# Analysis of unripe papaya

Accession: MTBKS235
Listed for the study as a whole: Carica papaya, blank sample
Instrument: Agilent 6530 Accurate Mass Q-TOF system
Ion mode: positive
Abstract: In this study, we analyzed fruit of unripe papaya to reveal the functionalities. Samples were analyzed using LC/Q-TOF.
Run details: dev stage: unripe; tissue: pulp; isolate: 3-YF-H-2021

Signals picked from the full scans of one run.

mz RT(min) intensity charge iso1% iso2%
614.168 2.28 1.6e3 - - -
245.064 2.28 1.4e3 - - -
361.154 2.28 1.3e3 - - -
126.046 2.28 1.3e3 - - -
306.103 2.28 1.2e3 - - -
144.100 2.29 3.3e3 - - -
292.117 2.29 2.9e3 - - -
247.127 2.29 2.8e3 - - -
452.166 2.29 2.7e3 - - -
382.140 2.29 2.3e3 - - -
161.064 2.29 2.3e3 - - -
379.602 2.29 2.2e3 - - -
112.084 2.29 1.7e3 - - -
454.155 2.29 1.5e3 - - -
95.009 2.29 1.5e3 - - -
131.098 2.29 1.4e3 - - -
422.149 2.29 1.4e3 - - -
426.043 2.29 1.3e3 - - -
186.035 2.29 1.2e3 - - -
499.114 2.29 1.2e3 - - -
101.058 2.29 1.2e3 - - -
356.150 2.29 3.4e3 - - -
324.128 2.29 3.4e3 - - -
172.094 2.29 2.3e3 - - -
202.178 2.29 2.2e3 - - -
408.181 2.29 2.0e3 - - -
380.140 2.29 1.7e3 - - -
173.090 2.29 1.6e3 - - -
426.158 2.29 1.4e3 - - -
316.100 2.29 1.3e3 - - -
326.123 2.29 1.3e3 - - -
203.133 2.29 1.3e3 - - -
374.148 2.29 1.3e3 - - -
400.160 2.29 1.3e3 - - -
155.081 2.29 1.2e3 - - -
460.194 2.29 1.2e3 - - -
414.165 2.29 1.2e3 - - -
320.090 2.29 3.7e3 - - -
482.140 2.29 2.3e3 - - -
441.018 2.29 2.0e3 - - -
381.077 2.29 1.8e3 - - -
175.015 2.29 1.3e3 - - -
364.121 2.30 3.2e3 - - -
381.179 2.30 2.9e3 - - -
425.043 2.30 2.8e3 - - -
192.062 2.30 2.6e3 - - -
352.160 2.30 2.6e3 - - -
233.053 2.30 2.1e3 - - -
424.159 2.30 1.4e3 - - -
435.156 2.30 1.4e3 - - -
394.147 2.30 1.3e3 - - -
277.970 2.30 3.6e3 - - -
148.063 2.30 3.5e3 - - -
425.038 2.30 2.9e3 - - -
160.092 2.30 1.9e3 - - -
448.091 2.31 1.9e3 - - -
142.047 2.31 1.8e3 - - -
182.080 2.31 1.7e3 - - -
123.053 2.31 1.7e3 - - -
243.060 2.31 1.6e3 - - -
232.536 2.31 1.6e3 - - -
286.921 2.31 1.5e3 - - -
76.040 2.31 1.5e3 - - -
321.162 2.31 1.2e3 - - -
471.078 2.31 3.8e3 - - -
276.097 2.31 2.4e3 - - -
300.124 2.31 2.1e3 - - -
311.123 2.31 1.3e3 - - -
101.016 2.31 1.3e3 - - -
291.116 2.31 3.6e3 - - -
388.990 2.31 2.4e3 - - -
323.141 2.31 2.2e3 - - -
154.006 2.32 3.5e3 - - -
160.041 2.32 2.7e3 - - -
278.569 2.32 2.1e3 - - -
424.146 2.32 1.5e3 - - -
181.084 2.32 1.3e3 - - -
291.113 2.32 3.2e3 - - -
123.011 2.32 3.2e3 - - -
339.056 2.32 3.0e3 - - -
368.003 2.32 2.8e3 - - -
353.036 2.32 2.3e3 - - -
395.161 2.32 2.3e3 - - -
268.111 2.32 1.8e3 - - -
123.050 2.32 1.6e3 - - -
338.063 2.33 3.0e3 - - -
435.032 2.33 3.0e3 1 31 -
207.065 2.33 2.4e3 - - -
176.103 2.33 2.3e3 - - -
300.119 2.33 1.9e3 - - -
217.020 2.33 1.6e3 - - -
203.047 2.33 3.2e3 - - -
278.112 2.33 2.3e3 - - -
244.023 2.33 2.1e3 - - -
168.015 2.33 1.7e3 - - -
473.083 2.33 1.3e3 - - -
220.082 2.34 3.2e3 - - -
481.075 2.34 1.3e3 - - -
198.024 2.34 3.2e3 - - -
517.126 2.34 1.7e3 - - -
293.169 2.34 1.5e3 - - -
252.108 2.34 1.4e3 - - -
487.058 2.35 1.6e3 - - -
451.008 2.35 1.5e3 - - -
263.013 2.35 1.4e3 - - -
228.147 2.35 1.4e3 - - -
146.027 2.36 2.2e3 - - -
265.104 2.36 1.3e3 - - -
319.146 2.36 2.0e3 - - -
292.106 2.36 1.8e3 - - -
184.071 2.36 1.7e3 - - -
404.970 2.36 1.6e3 - - -
300.122 2.36 1.3e3 - - -
413.119 2.36 1.5e3 - - -
351.175 2.36 1.2e3 - - -
259.093 2.37 3.3e3 - - -
435.036 2.37 2.9e3 - - -
152.021 2.38 3.3e3 - - -
143.030 2.38 1.4e3 - - -
242.087 2.38 3.0e3 - - -
339.062 2.38 2.7e3 1 18 -
319.149 2.38 2.0e3 - - -
307.000 2.39 3.8e3 - - -
131.002 2.39 2.7e3 - - -
168.018 2.39 1.4e3 - - -
291.113 2.39 2.9e3 - - -
186.075 2.39 1.6e3 - - -
342.140 2.39 1.4e3 - - -
146.086 2.39 1.2e3 - - -
128.035 2.39 1.2e3 - - -
368.005 2.39 2.1e3 - - -
267.124 2.40 3.5e3 - - -
208.062 2.40 1.7e3 - - -
128.951 2.40 1.5e3 - - -
158.981 2.40 1.3e3 - - -
410.167 2.40 1.7e3 - - -
254.968 2.41 3.9e3 - - -
282.131 2.41 2.4e3 - - -
413.118 2.41 1.6e3 - - -
276.096 2.41 1.5e3 - - -
203.051 2.41 3.3e3 - - -
487.056 2.41 1.7e3 - - -
368.000 2.42 1.7e3 - - -
425.037 2.43 2.5e3 - - -
294.103 2.43 1.8e3 - - -
204.997 2.43 1.4e3 - - -
237.967 2.43 1.4e3 - - -
238.077 2.43 3.6e3 - - -
425.043 2.44 2.6e3 - - -
126.969 2.44 1.6e3 - - -
470.148 2.44 2.4e3 - - -
339.062 2.44 2.1e3 - - -
413.126 2.44 1.6e3 - - -
451.013 2.44 1.5e3 - - -
215.041 2.44 1.5e3 - - -
148.065 2.45 1.9e3 - - -
139.025 2.45 1.2e3 - - -
248.110 2.45 3.7e3 - - -
238.079 2.45 2.8e3 - - -
242.086 2.45 2.5e3 - - -
339.057 2.45 2.5e3 - - -
146.023 2.45 2.4e3 - - -
278.111 2.45 1.5e3 - - -
207.059 2.45 1.4e3 - - -
404.977 2.46 1.5e3 - - -
157.007 2.46 1.4e3 - - -
126.040 2.46 1.7e3 - - -
244.022 2.46 1.5e3 - - -
216.119 2.46 1.4e3 - - -
146.085 2.46 1.4e3 - - -
256.969 2.46 1.3e3 - - -
169.035 2.47 3.5e3 - - -
259.091 2.47 3.2e3 - - -
388.988 2.47 2.7e3 - - -
307.079 2.47 2.4e3 2 27 -
82.014 2.47 1.7e3 - - -
286.920 2.47 1.5e3 - - -
230.997 2.47 1.3e3 - - -
360.146 2.47 2.1e3 1 27 -
368.153 2.47 1.4e3 - - -
404.970 2.48 1.3e3 - - -
126.968 2.48 1.3e3 - - -
204.993 2.48 1.2e3 - - -
231.002 2.48 1.4e3 - - -
435.029 2.48 2.8e3 1 36 -
231.986 2.48 1.4e3 - - -
113.963 2.49 2.9e3 - - -
217.020 2.49 1.6e3 - - -
199.024 2.49 1.5e3 - - -
137.026 2.49 1.4e3 - - -
160.033 2.49 2.1e3 - - -
226.069 2.49 1.6e3 - - -
219.097 2.49 1.4e3 - - -
207.058 2.49 1.4e3 - - -
404.974 2.49 1.2e3 - - -
130.084 2.50 2.1e3 - - -
203.048 2.50 3.4e3 - - -
186.073 2.50 1.6e3 - - -
143.033 2.50 1.5e3 - - -
291.113 2.51 2.4e3 - - -
154.011 2.51 2.4e3 - - -
224.081 2.51 2.4e3 - - -
115.039 2.51 1.7e3 - - -
136.023 2.51 1.6e3 - - -
153.031 2.51 1.5e3 - - -
154.964 2.51 1.3e3 - - -
203.050 2.51 3.8e3 - - -
130.998 2.51 2.3e3 - - -
425.036 2.51 2.0e3 - - -
353.034 2.51 1.9e3 - - -
168.044 2.51 1.6e3 - - -
211.069 2.51 1.6e3 - - -
101.014 2.51 1.4e3 - - -
157.003 2.51 1.3e3 - - -
481.069 2.51 1.2e3 - - -
244.085 2.51 2.0e3 - - -
220.081 2.51 1.9e3 - - -
215.038 2.51 1.7e3 - - -
282.125 2.51 1.5e3 - - -
338.156 2.51 1.5e3 1 33 -
263.016 2.51 1.4e3 - - -
157.008 2.51 1.2e3 - - -
310.121 2.52 3.6e3 - - -
277.968 2.52 1.5e3 - - -
89.022 2.52 1.3e3 - - -
263.012 2.52 1.3e3 - - -
425.041 2.52 1.2e3 - - -
152.020 2.53 3.8e3 - - -
238.078 2.53 2.1e3 - - -
130.082 2.53 1.9e3 - - -
150.058 2.53 1.7e3 - - -
470.144 2.53 2.0e3 - - -
277.033 2.53 1.5e3 - - -
291.118 2.53 1.9e3 - - -
204.083 2.53 1.3e3 - - -
224.076 2.54 2.6e3 - - -
310.123 2.55 3.3e3 - - -
130.996 2.55 1.3e3 - - -
252.103 2.55 1.3e3 - - -
221.065 2.55 1.3e3 - - -
353.041 2.55 1.8e3 - - -
227.149 2.55 1.6e3 - - -
186.077 2.55 1.5e3 - - -
368.003 2.55 1.4e3 - - -
204.998 2.55 1.3e3 - - -
226.067 2.56 1.2e3 - - -
410.163 2.56 2.0e3 - - -
126.038 2.56 1.6e3 - - -
111.004 2.56 1.2e3 - - -
410.167 2.57 1.6e3 - - -
218.137 2.57 1.3e3 - - -
250.125 2.58 1.7e3 - - -
211.067 2.58 1.3e3 - - -
291.117 2.58 1.6e3 - - -
277.030 2.59 1.4e3 - - -
183.049 2.60 1.8e3 - - -
238.078 2.61 1.9e3 - - -
168.048 2.61 2.1e3 - - -
200.039 2.61 1.7e3 - - -
116.067 2.61 1.5e3 - - -
186.074 2.61 1.3e3 - - -
128.951 2.61 1.4e3 - - -
130.080 2.61 1.2e3 - - -
151.043 2.62 2.6e3 - - -
265.023 2.62 1.4e3 - - -
250.046 2.62 1.3e3 - - -
360.147 2.63 2.0e3 - - -
254.966 2.63 1.3e3 - - -
218.135 2.63 1.2e3 - - -
242.135 2.64 2.2e3 - - -
161.976 2.64 1.4e3 - - -
203.050 2.65 3.0e3 - - -
149.951 2.65 2.1e3 - - -
157.010 2.65 1.4e3 - - -
410.165 2.65 1.4e3 - - -
259.092 2.66 2.5e3 - - -
301.009 2.66 1.8e3 - - -
280.997 2.66 1.4e3 - - -
210.060 2.66 3.2e3 - - -
189.038 2.66 2.0e3 - - -
113.965 2.66 1.6e3 - - -
192.059 2.66 1.4e3 - - -
265.026 2.66 1.4e3 - - -
189.036 2.66 1.8e3 - - -
143.018 2.66 1.3e3 - - -
210.063 2.67 3.3e3 - - -
151.948 2.67 1.4e3 - - -
220.080 2.67 1.4e3 - - -
267.128 2.67 2.4e3 - - -
280.994 2.67 1.7e3 - - -
226.075 2.67 1.5e3 - - -
251.065 2.68 2.1e3 - - -
157.999 2.68 1.5e3 - - -
226.071 2.68 1.3e3 - - -
314.091 2.68 1.5e3 - - -
249.049 2.68 3.3e3 - - -
182.982 2.69 1.7e3 - - -
320.090 2.69 1.2e3 - - -
207.063 2.70 1.4e3 - - -
281.141 2.70 1.3e3 - - -
139.001 2.70 1.3e3 - - -
267.123 2.70 2.3e3 - - -
307.581 2.70 1.4e3 - - -
154.969 2.70 1.2e3 - - -
470.148 2.71 2.1e3 - - -
337.059 2.71 1.3e3 - - -
388.106 2.71 1.3e3 - - -
291.113 2.71 1.2e3 - - -
249.044 2.71 3.7e3 - - -
259.089 2.71 2.3e3 - - -
193.035 2.71 1.3e3 - - -
128.950 2.71 1.3e3 - - -
200.125 2.72 1.4e3 - - -
183.049 2.72 1.3e3 - - -
131.042 2.72 1.2e3 - - -
175.021 2.72 2.0e3 - - -
152.030 2.72 1.2e3 - - -
130.083 2.73 1.5e3 - - -
207.067 2.73 1.4e3 - - -
410.163 2.73 1.2e3 - - -
130.969 2.73 1.4e3 - - -
186.076 2.73 1.3e3 - - -
149.953 2.73 2.1e3 - - -
128.952 2.74 1.4e3 - - -
226.070 2.74 2.4e3 - - -
144.065 2.74 1.7e3 - - -
238.072 2.75 3.9e3 - - -
330.056 2.75 3.2e3 - - -
267.125 2.75 1.6e3 - - -
307.587 2.75 1.4e3 - - -
227.146 2.75 2.4e3 - - -
169.044 2.75 1.3e3 - - -
158.001 2.76 1.8e3 - - -
157.012 2.76 1.5e3 - - -
301.007 2.77 1.5e3 - - -
151.949 2.77 1.4e3 - - -
183.046 2.78 1.3e3 - - -
182.979 2.78 1.4e3 - - -
97.026 2.78 1.3e3 - - -
203.050 2.78 2.9e3 - - -
219.028 2.78 1.3e3 - - -
314.089 2.79 2.7e3 - - -
140.954 2.79 1.4e3 - - -
296.119 2.79 1.6e3 - - -
345.132 2.79 1.3e3 - - -
112.006 2.80 1.4e3 - - -
314.094 2.81 2.0e3 - - -
139.000 2.81 1.5e3 - - -
410.165 2.81 1.3e3 - - -
168.052 2.82 1.9e3 - - -
360.149 2.82 1.4e3 - - -
259.091 2.83 1.8e3 - - -
265.024 2.83 1.4e3 - - -
307.583 2.83 1.4e3 - - -
251.070 2.83 2.8e3 - - -
161.975 2.83 1.4e3 - - -
128.951 2.84 1.6e3 - - -
251.066 2.84 3.4e3 - - -
256.097 2.84 2.6e3 - - -
202.999 2.84 2.5e3 - - -
277.098 2.84 2.1e3 - - -
96.961 2.85 1.5e3 - - -
296.115 2.85 1.3e3 - - -
97.028 2.85 1.3e3 - - -
229.973 2.86 1.3e3 - - -
470.146 2.86 3.8e3 1 22 -
198.025 2.86 1.3e3 - - -
219.024 2.87 1.6e3 - - -
130.966 2.87 1.6e3 - - -
280.992 2.88 1.3e3 - - -
250.044 2.88 1.2e3 - - -
182.982 2.88 1.9e3 - - -
113.963 2.88 1.8e3 - - -
388.610 2.90 3.0e3 1 22 -
112.006 2.90 1.7e3 - - -
379.105 2.90 1.7e3 - - -
150.059 2.91 1.2e3 - - -
203.002 2.92 1.8e3 - - -
128.952 2.92 1.3e3 - - -
351.174 2.93 2.3e3 - - -
147.033 2.93 2.0e3 - - -
200.125 2.93 1.7e3 - - -
198.027 2.94 2.1e3 - - -
157.013 2.94 2.6e3 - - -
175.023 2.95 3.5e3 - - -
410.165 2.95 3.0e3 - - -
111.009 2.95 2.6e3 - - -
127.066 2.95 2.3e3 - - -
409.179 2.95 2.1e3 - - -
437.972 2.95 1.4e3 - - -
139.003 2.95 3.5e3 - - -
248.144 2.95 3.1e3 - - -
289.059 2.95 3.1e3 - - -
200.055 2.95 3.0e3 - - -
484.155 2.95 2.3e3 - - -
260.155 2.95 2.0e3 - - -
190.106 2.95 2.0e3 - - -
211.069 2.95 1.9e3 - - -
244.080 2.95 1.7e3 - - -
359.146 2.95 1.6e3 - - -
